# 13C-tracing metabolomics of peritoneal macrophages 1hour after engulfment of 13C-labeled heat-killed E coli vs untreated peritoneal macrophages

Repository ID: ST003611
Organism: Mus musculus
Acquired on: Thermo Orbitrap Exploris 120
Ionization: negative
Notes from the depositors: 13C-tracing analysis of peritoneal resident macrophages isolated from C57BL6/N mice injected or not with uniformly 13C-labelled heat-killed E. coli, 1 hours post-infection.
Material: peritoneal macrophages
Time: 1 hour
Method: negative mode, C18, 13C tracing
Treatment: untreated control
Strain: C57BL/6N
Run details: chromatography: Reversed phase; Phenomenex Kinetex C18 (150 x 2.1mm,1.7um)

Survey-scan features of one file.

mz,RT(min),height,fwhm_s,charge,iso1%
445.981,0.60,3.1e5,1,-,-
189.004,0.60,2.8e5,1,-,-
347.053,0.60,1.8e5,1,-,-
141.017,0.60,7.6e5,2,-,-
243.966,0.60,4.9e5,3,-,-
83.025,0.60,4.9e5,2,-,-
103.040,0.60,4.7e5,2,-,-
181.966,0.60,3.1e5,2,-,-
131.046,0.60,2.8e5,2,-,-
242.080,0.60,2.6e5,3,-,-
208.908,0.60,2.4e5,2,-,-
431.091,0.60,2.4e5,1,-,-
444.976,0.60,2.0e5,2,-,-
153.982,0.60,1.9e5,1,-,-
288.929,0.60,1.8e5,1,-,-
239.017,0.60,1.5e5,2,-,-
210.905,0.60,1.4e5,2,-,-
202.987,0.60,1.2e5,3,-,-
493.996,0.60,1.1e5,1,-,-
183.963,0.60,9.4e4,2,-,-
252.878,0.60,9.2e4,1,-,-
472.014,0.60,7.2e5,1,-,-
88.040,0.60,6.5e5,2,-,-
74.025,0.60,5.3e5,2,-,-
499.052,0.60,5.0e5,1,-,-
104.035,0.60,4.9e5,2,-,-
346.999,0.60,3.3e5,1,-,-
597.028,0.60,2.8e5,1,-,-
316.117,0.60,2.0e5,2,-,-
173.082,0.60,1.9e5,1,-,-
125.007,0.60,1.8e5,2,-,-
584.155,0.60,1.8e5,1,-,-
381.110,0.60,1.7e5,1,-,-
223.933,0.60,1.4e5,2,-,-
411.004,0.60,1.1e5,2,-,-
251.071,0.60,1.1e5,1,-,-
427.103,0.60,1.1e5,1,-,-
474.010,0.60,9.1e4,1,-,-
125.005,0.60,8.9e4,2,-,-
273.000,0.60,8.3e4,2,-,-
